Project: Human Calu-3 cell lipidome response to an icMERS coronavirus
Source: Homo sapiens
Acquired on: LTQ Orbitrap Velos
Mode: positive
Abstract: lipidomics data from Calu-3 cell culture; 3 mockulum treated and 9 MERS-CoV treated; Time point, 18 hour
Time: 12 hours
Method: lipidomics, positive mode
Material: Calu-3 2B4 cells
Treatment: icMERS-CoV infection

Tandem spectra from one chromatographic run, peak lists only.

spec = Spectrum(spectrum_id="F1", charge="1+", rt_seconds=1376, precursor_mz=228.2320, peaks=[(74.0626,69),(86.0096,83),(97.0636,190),(108.1098,201),(109.0771,105),(112.0992,65),(116.1008,244),(128.1105,135),(129.1736,59),(139.1019,123),(144.1908,244),(158.1376,406),(169.0901,156),(170.1953,276),(172.0278,300),(193.2499,813),(205.1074,73),(209.1687,177),(210.2549,999),(212.0078,90)])

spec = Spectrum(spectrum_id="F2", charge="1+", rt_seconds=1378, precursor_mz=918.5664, peaks=[(245.2262,28),(246.2308,22),(264.2398,21),(337.0254,29),(393.0872,71),(394.0908,42),(525.1778,160),(526.1827,211),(527.1880,158),(581.2430,403),(582.2458,999),(583.2488,826),(637.3052,98),(638.3096,288),(639.3123,298)])

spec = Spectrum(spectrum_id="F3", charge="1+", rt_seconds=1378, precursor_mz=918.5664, peaks=[(280.2016,67),(281.2022,60),(582.3454,42),(583.3233,37),(637.3726,313),(638.3801,987),(639.3555,999)])

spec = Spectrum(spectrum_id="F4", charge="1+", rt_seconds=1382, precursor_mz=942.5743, peaks=[(147.1171,37),(239.0468,34),(337.0239,214),(393.0866,306),(469.1178,89),(525.1805,525),(581.2428,999),(637.3058,85)])

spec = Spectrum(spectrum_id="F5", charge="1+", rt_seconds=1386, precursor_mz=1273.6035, peaks=[(337.0544,22),(469.2648,26),(470.1823,26),(525.2329,80),(526.2599,137),(527.3019,68),(581.3599,331),(582.3331,441),(583.3708,198),(637.4164,626),(638.4243,999),(639.4144,639)])

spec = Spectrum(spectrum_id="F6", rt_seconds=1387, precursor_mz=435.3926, peaks=[(154.0620,438),(171.0806,999),(400.3768,34),(417.4823,74),(418.4195,662)])

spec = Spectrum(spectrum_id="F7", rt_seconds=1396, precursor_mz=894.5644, peaks=[(582.4836,28),(583.3408,21),(637.3936,245),(638.4216,906),(639.4039,999),(659.4933,28)])

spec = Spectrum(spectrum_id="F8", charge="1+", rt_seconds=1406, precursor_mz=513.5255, peaks=[(169.8171,23),(243.7616,24),(256.2634,501),(257.2671,999),(258.2701,513),(310.1758,22),(379.9846,21),(389.7433,24),(444.0771,27),(473.2859,22),(474.3151,25),(509.2006,22)])

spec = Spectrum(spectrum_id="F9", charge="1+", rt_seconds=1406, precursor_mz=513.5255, peaks=[(256.2589,534),(257.2635,999),(258.2361,529)])

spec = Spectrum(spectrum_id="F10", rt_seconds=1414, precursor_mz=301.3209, peaks=[(97.0927,123),(109.0440,51),(122.9785,72),(163.1151,26),(175.0597,69),(189.1796,67),(191.0900,31),(203.1113,51),(210.1576,75),(213.2122,26),(227.1706,171),(235.2736,70),(241.2664,41),(245.1064,120),(246.2806,86),(253.7837,75),(255.3058,30),(266.1119,124),(271.3225,84),(272.2777,47),(283.3473,999),(284.2298,242)])

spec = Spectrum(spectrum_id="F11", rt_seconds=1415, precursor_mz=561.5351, peaks=[(256.2693,100),(271.3029,35),(289.2781,164),(293.1353,32),(294.2246,84),(306.2005,999),(319.0749,31),(320.3999,36),(335.3021,68),(361.4381,39),(367.2509,34),(420.2311,109),(434.4203,151),(460.7252,41),(461.3665,70),(473.4226,38),(476.2789,41),(485.3650,40),(490.1337,52),(501.4573,208),(502.4641,45),(503.3797,335),(517.1786,34),(525.5404,51),(526.4562,37),(543.5326,445),(544.4936,288),(545.4095,33)])

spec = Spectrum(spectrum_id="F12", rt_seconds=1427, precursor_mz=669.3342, peaks=[(181.0261,40),(245.0943,25),(283.1093,50),(313.1199,120),(369.1826,593),(557.2065,344),(613.2684,999),(669.3312,804)])

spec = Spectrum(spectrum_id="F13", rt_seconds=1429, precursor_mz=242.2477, peaks=[(56.9529,70),(58.0618,43),(85.1154,67),(88.0737,231),(102.0589,84),(110.1255,38),(116.0933,60),(123.0105,80),(130.0746,175),(142.0003,39),(157.9065,107),(169.0971,47),(182.1812,297),(183.0925,113),(184.0067,35),(184.8559,70),(189.1961,120),(196.2061,40),(198.8565,91),(199.9125,64),(201.2521,59),(205.2579,62),(207.1688,112),(208.1052,73),(209.2344,64),(214.2527,96),(224.1901,748),(225.2560,999)])

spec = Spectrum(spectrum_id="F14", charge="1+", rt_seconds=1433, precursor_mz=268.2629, peaks=[(97.1272,52),(111.0010,23),(116.0511,37),(125.1488,21),(130.0762,27),(137.1350,33),(149.0948,40),(151.0869,31),(158.1388,33),(167.1385,41),(170.2159,75),(181.1630,23),(186.1647,35),(191.2152,22),(209.2115,31),(212.2478,38),(231.2441,47),(233.1983,540),(249.2838,97),(251.1813,999)])

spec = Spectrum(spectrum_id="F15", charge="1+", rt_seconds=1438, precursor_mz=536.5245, peaks=[(256.2192,452),(265.2972,20),(268.2631,190),(269.2559,370),(270.2330,202),(281.2156,41),(282.2411,999),(283.1147,20),(405.4102,22),(477.4154,29),(479.4799,25),(504.1834,54),(505.2211,52),(519.4789,161),(520.2989,248),(521.2242,86)])

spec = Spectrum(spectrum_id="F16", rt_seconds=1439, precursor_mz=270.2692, peaks=[(183.1296,22),(217.2399,53),(233.2227,35),(235.1835,269),(251.2353,22),(252.1689,170),(253.1738,999),(254.1623,24)])

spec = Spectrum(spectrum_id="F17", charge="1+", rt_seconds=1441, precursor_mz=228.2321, peaks=[(84.0792,22),(88.0998,220),(93.1167,46),(97.0545,25),(113.0653,26),(116.1542,39),(117.0209,62),(133.1302,41),(140.0940,31),(142.1495,30),(144.0624,25),(158.1196,22),(164.9817,23),(170.1343,62),(171.2073,53),(175.2009,366),(182.2321,28),(186.1519,93),(192.2260,315),(193.2039,650),(198.2055,22),(210.1999,278),(211.2122,999),(211.8310,27)])

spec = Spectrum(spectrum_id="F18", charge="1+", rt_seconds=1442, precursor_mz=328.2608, peaks=[(253.0319,21),(267.2147,258),(268.2581,71),(269.2155,28),(299.3388,67),(300.2894,63),(309.3285,25),(310.3036,999),(311.2854,84)])

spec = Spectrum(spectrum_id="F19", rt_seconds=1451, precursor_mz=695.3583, peaks=[(339.3387,94),(345.3048,102),(414.2745,321),(417.2234,165),(439.3636,202),(443.5237,101),(506.4006,267),(519.6088,192),(523.5134,99),(571.5122,284),(580.6583,201),(590.3566,135),(597.5967,182),(605.7122,140),(606.6025,119),(610.4104,310),(611.3301,148),(613.5116,178),(620.7128,100),(621.9003,144),(635.5212,401),(636.5236,122),(637.5004,276),(639.5557,226),(651.4583,107),(664.5015,124),(677.5588,999),(687.0974,98)])

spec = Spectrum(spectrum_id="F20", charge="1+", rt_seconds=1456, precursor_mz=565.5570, peaks=[(266.2343,24),(282.2788,527),(283.2634,999),(284.2486,525)])

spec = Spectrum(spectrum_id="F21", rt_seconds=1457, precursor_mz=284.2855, peaks=[(129.0560,24),(135.9966,21),(137.0926,21),(138.0974,22),(143.0981,20),(150.0791,26),(151.1561,21),(157.0926,25),(164.0741,37),(165.0967,28),(171.1571,22),(178.1873,22),(185.1887,33),(199.1567,42),(227.1766,23),(228.2473,21),(247.2155,69),(248.2216,267),(249.2122,543),(266.2565,474),(267.2385,999),(284.2846,27)])

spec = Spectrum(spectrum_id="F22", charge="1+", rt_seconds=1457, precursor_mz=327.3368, peaks=[(97.1355,46),(133.1121,57),(173.1193,59),(175.0077,71),(180.0512,61),(183.2000,44),(201.1425,53),(207.2584,138),(209.2087,169),(211.2159,44),(215.2013,49),(217.2611,43),(221.1518,54),(229.2874,70),(232.9520,53),(251.0298,999),(252.0670,163),(257.2138,73),(264.2108,66),(267.2158,208),(269.2963,99),(271.2302,158),(281.3049,101),(282.3523,280),(285.1911,144),(292.3663,71),(299.0838,156),(309.2845,669)])

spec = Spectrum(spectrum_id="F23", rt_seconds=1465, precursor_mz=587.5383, peaks=[(265.2068,78),(271.1917,80),(281.1039,53),(282.2754,455),(289.2303,307),(290.2247,50),(304.3203,60),(305.2692,166),(306.2164,999),(308.2262,61),(345.0345,61),(346.1443,63),(446.7047,647),(455.4890,50),(487.2822,97),(489.2948,76),(490.2814,63),(499.5063,91),(512.5383,50),(527.5176,134),(529.4146,89),(531.9730,58),(543.3372,56),(544.4411,68),(545.3117,52),(555.4224,57),(569.4966,540),(570.4448,215)])

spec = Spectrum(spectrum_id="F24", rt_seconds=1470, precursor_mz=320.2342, peaks=[(95.0850,998),(109.1014,912),(123.1171,629),(127.9876,338),(135.8244,439),(141.8217,403),(166.1299,354),(170.1594,351),(297.1219,357),(297.9973,482),(315.8752,378),(317.7628,383),(318.2089,999)])

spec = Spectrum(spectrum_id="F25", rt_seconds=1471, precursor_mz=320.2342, peaks=[(81.0858,258),(110.1386,133),(123.0990,244),(134.0343,273),(150.1516,316),(152.1896,442),(156.1871,118),(166.1672,241),(170.1807,134),(177.1528,225),(179.2247,377),(193.0284,143),(205.2290,381),(208.2051,331),(217.1644,224),(221.1703,143),(223.2574,135),(224.1162,361),(235.0338,143),(250.2797,211),(260.2412,390),(278.3127,179),(285.2547,155),(292.2132,438),(300.7073,385),(303.3660,999),(303.9973,392),(318.2460,177)])

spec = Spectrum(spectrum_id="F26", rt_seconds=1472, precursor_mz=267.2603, peaks=[(81.1057,60),(95.1232,107),(96.1322,55),(97.0744,109),(99.0713,29),(109.0830,79),(110.0097,73),(111.1441,68),(112.1357,52),(121.0660,32),(125.1198,44),(126.1026,37),(135.1150,44),(136.1409,70),(137.1469,51),(138.1601,41),(140.0259,44),(149.1208,32),(150.0922,86),(151.1111,76),(152.1690,45),(164.1766,53),(165.1767,67),(166.2146,46),(178.2090,70),(192.2155,29),(248.2516,999),(249.2928,417)])

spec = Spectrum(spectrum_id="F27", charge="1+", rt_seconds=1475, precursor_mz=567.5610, peaks=[(165.0273,31),(179.1010,39),(182.0912,29),(249.2547,41),(260.1686,31),(268.1648,43),(277.1472,35),(282.3390,196),(283.2664,562),(284.2251,999),(285.3063,680),(286.2783,180),(297.2292,31),(337.2735,32),(395.4420,36),(397.0860,51),(407.7270,29),(423.4920,61),(425.9174,49),(435.4280,51),(493.4742,72),(495.3991,295),(507.4720,241),(509.4579,55),(531.4263,114),(535.4518,51),(540.3226,34),(549.4858,513)])

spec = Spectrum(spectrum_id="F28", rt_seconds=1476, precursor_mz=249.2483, peaks=[(95.1175,224),(96.0672,191),(97.0549,80),(108.0475,81),(109.0894,98),(110.1458,140),(111.1273,110),(121.0881,125),(122.0881,275),(123.0317,225),(124.0564,135),(135.0401,307),(136.0170,883),(137.1201,659),(138.1723,167),(149.1591,280),(150.0690,999),(151.0609,533),(152.1320,143),(153.1668,136),(163.0799,108),(164.1867,451),(165.1126,724),(166.0797,261),(167.1512,159),(179.1607,659),(193.1462,462),(207.1865,246)])

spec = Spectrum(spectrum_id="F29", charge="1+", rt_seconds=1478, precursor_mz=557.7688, peaks=[(253.2243,131),(278.2623,108),(282.2738,115),(301.2299,95),(320.2952,83),(325.1846,82),(343.2738,106),(384.8533,188),(411.3785,146),(425.3012,243),(425.9948,77),(465.3083,79),(469.5713,174),(479.3586,95),(497.4807,112),(498.3958,85),(511.4135,176),(514.4160,79),(515.3879,202),(522.0005,236),(522.6736,173),(523.5408,189),(525.4048,109),(527.7051,112),(539.5624,999),(540.5553,824),(541.4467,271),(549.2852,88)])

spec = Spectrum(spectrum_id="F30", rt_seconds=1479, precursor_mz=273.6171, peaks=[(129.1190,188),(134.9201,227),(137.1580,416),(142.0866,79),(150.0597,128),(160.0817,194),(161.1195,193),(170.0465,262),(177.0887,221),(182.9952,157),(189.2343,209),(194.1721,136),(196.1675,127),(198.1237,113),(203.2487,190),(214.2740,175),(215.1757,382),(216.9457,156),(221.1136,74),(228.2107,350),(231.0870,542),(232.1256,100),(233.1541,222),(245.1971,93),(246.1452,203),(255.1596,915),(256.2057,999),(257.1472,502)])

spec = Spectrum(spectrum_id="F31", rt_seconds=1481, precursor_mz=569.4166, peaks=[(252.2231,38),(284.3128,36),(285.3238,132),(286.3588,67),(288.3178,999),(297.1800,25),(314.2900,23),(337.4088,35),(339.2574,28),(395.2718,26),(397.3733,44),(399.2955,50),(415.3623,30),(428.6913,177),(429.4467,24),(453.3541,36),(465.5511,43),(481.3981,60),(484.5184,28),(499.5663,25),(509.4492,119),(513.0242,40),(525.5410,33),(531.4196,41),(533.6927,25),(537.4882,30),(551.5084,242),(552.4482,90)])

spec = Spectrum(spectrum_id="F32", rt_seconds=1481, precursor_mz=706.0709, peaks=[(124.9998,22),(184.0733,999),(185.0768,32)])

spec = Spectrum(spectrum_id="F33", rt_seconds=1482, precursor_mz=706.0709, peaks=[(183.9879,999),(185.0876,106),(424.4608,126),(425.3990,67),(477.4648,36),(487.4227,38),(488.3387,92),(519.6198,42),(520.6918,32),(525.5153,29),(551.5850,117),(565.7358,101),(591.6457,31),(605.7064,31),(617.7904,41),(625.5164,29),(645.6342,95),(646.5514,54),(647.8929,53),(662.5258,34),(663.6469,39),(670.5393,31),(671.6046,39),(674.5881,46),(675.6136,34),(687.9609,119),(688.6462,222),(689.7120,77)])

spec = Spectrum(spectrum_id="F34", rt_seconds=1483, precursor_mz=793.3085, peaks=[(183.9854,113),(480.1700,40),(489.3911,38),(512.1123,133),(515.3923,48),(521.3347,35),(564.2676,37),(591.5835,71),(605.7655,83),(606.7148,344),(607.6900,229),(608.7219,999),(648.2510,61),(651.6176,36),(652.5095,65),(659.5335,57),(669.6947,34),(677.4781,54),(695.3661,70),(719.8223,33),(732.5317,49),(733.6592,88),(734.7493,42),(749.4083,46),(750.7737,46),(774.6423,125),(775.7302,210),(776.6558,43)])

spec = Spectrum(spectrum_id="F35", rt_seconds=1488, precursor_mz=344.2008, peaks=[(106.1182,144),(128.1587,64),(175.1453,73),(190.1347,72),(191.8875,57),(200.1324,90),(204.1035,67),(205.1032,62),(214.1458,78),(218.1954,147),(232.1633,90),(234.1481,89),(243.2611,98),(245.2383,195),(246.2960,126),(255.1364,86),(259.2230,219),(259.9966,120),(263.2516,242),(280.3231,999),(283.2833,64),(301.2390,190),(302.2916,169),(313.6594,85),(314.9363,125),(326.3496,893),(327.3377,682),(342.3953,98)])

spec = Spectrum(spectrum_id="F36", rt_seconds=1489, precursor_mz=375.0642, peaks=[(92.9761,59),(137.1622,82),(164.0476,107),(165.1060,63),(175.2210,61),(189.1140,79),(191.2001,57),(195.1695,64),(229.1812,72),(233.2411,75),(234.1895,97),(235.2827,142),(239.2534,122),(255.3077,219),(256.2307,69),(287.2484,80),(301.2806,182),(303.3275,61),(314.3380,71),(315.2789,73),(317.2947,129),(319.1444,370),(329.3289,214),(333.3747,86),(339.3388,254),(357.3417,999),(358.3514,531),(359.2708,428)])

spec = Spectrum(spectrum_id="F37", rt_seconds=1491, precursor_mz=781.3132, peaks=[(184.0508,206),(206.0269,118),(389.3154,171),(402.4194,138),(409.0703,239),(473.2138,151),(477.2390,138),(499.6858,338),(500.4075,450),(525.5966,150),(531.3114,115),(562.6220,178),(596.3395,121),(597.5353,157),(631.4858,125),(683.6365,620),(694.5170,244),(697.3220,168),(707.6404,230),(720.4823,254),(721.6304,999),(722.5361,726),(723.7516,126),(744.7427,205),(754.5231,539),(762.6843,158),(763.5810,479),(772.1457,162)])

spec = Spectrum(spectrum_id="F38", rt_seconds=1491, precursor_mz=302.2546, peaks=[(135.0806,32),(161.1185,999),(170.1237,347),(284.2953,162),(302.2562,449)])

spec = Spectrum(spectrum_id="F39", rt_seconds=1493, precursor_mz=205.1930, peaks=[(81.0768,91),(93.1165,60),(95.0874,157),(107.0616,290),(109.0613,290),(121.0356,736),(123.0976,261),(125.0580,25),(135.0178,999),(137.0063,92),(149.0421,752),(163.0949,321),(177.1047,112)])

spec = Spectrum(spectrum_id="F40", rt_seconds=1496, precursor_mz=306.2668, peaks=[(85.1158,21),(135.0522,34),(165.1757,38),(175.0809,29),(179.2292,27),(182.1250,27),(187.1704,25),(205.2233,56),(271.2852,357),(288.2253,90),(289.3108,999)])

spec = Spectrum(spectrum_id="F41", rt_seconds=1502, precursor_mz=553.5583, peaks=[(248.2375,22),(266.2311,28),(270.2224,293),(271.2255,489),(272.2354,245),(282.2440,498),(283.2372,999),(284.2291,522)])

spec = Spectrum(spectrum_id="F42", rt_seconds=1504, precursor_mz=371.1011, peaks=[(106.0862,77),(109.8448,29),(116.9679,141),(135.1186,36),(149.0450,85),(195.0361,756),(217.1235,49),(266.9992,486),(268.9496,48),(281.0492,127),(285.0096,999),(309.2811,55),(320.9329,33),(335.2032,57),(353.3182,44),(355.0704,502)])

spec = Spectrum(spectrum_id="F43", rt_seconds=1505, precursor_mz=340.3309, peaks=[(97.1009,599),(106.9666,400),(121.1009,497),(128.9535,999),(160.1255,301),(186.0224,458),(194.1320,326),(212.2099,342),(265.2504,509),(266.2561,576),(274.8683,314),(283.9887,396),(312.3253,542),(322.3114,682)])

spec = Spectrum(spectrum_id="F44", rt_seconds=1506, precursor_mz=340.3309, peaks=[(95.0633,36),(97.1060,62),(138.0368,47),(151.1316,42),(171.9064,79),(184.1457,44),(185.0634,54),(186.0903,72),(194.9718,40),(200.0473,51),(206.1740,42),(224.2292,36),(225.2628,58),(240.1183,38),(242.1199,81),(248.2648,214),(256.0544,92),(265.1589,59),(267.3095,41),(270.1886,69),(280.3111,113),(281.3060,44),(284.2170,136),(298.3373,232),(304.2902,128),(322.2729,999),(323.2715,228),(325.0008,114)])

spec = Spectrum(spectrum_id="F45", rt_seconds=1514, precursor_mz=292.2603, peaks=[(95.0217,41),(109.0546,91),(119.0712,36),(123.0725,100),(130.9630,46),(137.1019,110),(154.0406,56),(159.1680,64),(165.2079,36),(166.0100,46),(170.1692,95),(176.1165,61),(180.1622,112),(184.1568,96),(207.0518,41),(220.2017,55),(225.1725,42),(231.2492,37),(232.1834,118),(236.2109,38),(247.2449,50),(249.2408,40),(256.1624,46),(257.3058,190),(274.2289,999),(275.2240,933),(277.3272,42),(283.0910,44)])

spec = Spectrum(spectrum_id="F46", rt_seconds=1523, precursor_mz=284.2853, peaks=[(135.1286,20),(150.1169,26),(151.1078,28),(157.1254,22),(164.1794,25),(165.1474,20),(171.2029,21),(185.1752,29),(214.2507,23),(228.2069,26),(247.2855,70),(248.2674,169),(249.2409,518),(249.8600,28),(266.2653,296),(267.2736,999)])

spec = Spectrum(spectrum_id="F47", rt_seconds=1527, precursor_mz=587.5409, peaks=[(253.2760,103),(306.3343,554),(334.2903,105),(344.1987,90),(370.2676,78),(381.4253,81),(419.3497,120),(433.9053,107),(446.0460,122),(447.1832,241),(487.5913,141),(489.5280,141),(490.3582,77),(499.4154,133),(502.3093,128),(513.5618,109),(527.4355,187),(528.4330,89),(529.4791,130),(530.4575,175),(531.3759,999),(532.4269,211),(541.5967,91),(553.5015,83),(569.5209,896),(570.4443,458),(572.8259,89),(578.7221,134)])

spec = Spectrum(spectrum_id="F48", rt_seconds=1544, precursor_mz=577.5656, peaks=[(184.0059,28),(265.2241,43),(280.2803,30),(282.2864,94),(295.2755,34),(296.2366,722),(297.2443,45),(298.2399,67),(308.3278,300),(360.0511,95),(435.7784,37),(436.6531,35),(457.4103,32),(458.2913,54),(461.5040,38),(463.4096,28),(492.5555,43),(503.5071,37),(517.4251,148),(518.5685,49),(519.5303,36),(524.5981,33),(542.6163,158),(543.6457,28),(559.5358,999),(560.5583,522),(561.5855,62),(569.0504,345)])

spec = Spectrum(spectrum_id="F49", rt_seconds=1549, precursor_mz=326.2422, peaks=[(81.0873,31),(88.0529,85),(95.1218,37),(97.0499,33),(98.0279,25),(135.1364,22),(167.1233,30),(174.9698,21),(183.1279,30),(214.2395,32),(226.0952,26),(227.2898,36),(250.9994,245),(253.1475,21),(264.3212,55),(266.3342,44),(267.3093,103),(271.0085,32),(284.3080,45),(290.3453,48),(298.3175,787),(308.2885,999),(309.2675,211),(318.3023,33)])

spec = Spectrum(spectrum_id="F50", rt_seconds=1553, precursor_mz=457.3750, peaks=[(233.1169,62),(245.2236,51),(258.0985,67),(283.2524,56),(291.3084,65),(317.2258,68),(325.2814,86),(326.3568,56),(338.3205,164),(351.3019,145),(353.2253,63),(357.1402,110),(361.8328,53),(367.2566,50),(369.2464,275),(372.2909,120),(383.2611,128),(386.3868,65),(397.2907,228),(398.2685,50),(399.3082,388),(401.3633,344),(411.4671,71),(422.6920,94),(431.3406,75),(439.4507,999),(440.5204,231),(449.4417,66)])

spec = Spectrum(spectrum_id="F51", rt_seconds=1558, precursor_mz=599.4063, peaks=[(128.9528,53),(175.0136,44),(183.1312,42),(219.1743,888),(220.1777,999),(221.1807,446),(303.0993,40),(311.2842,41),(328.7181,41),(533.8650,42)])
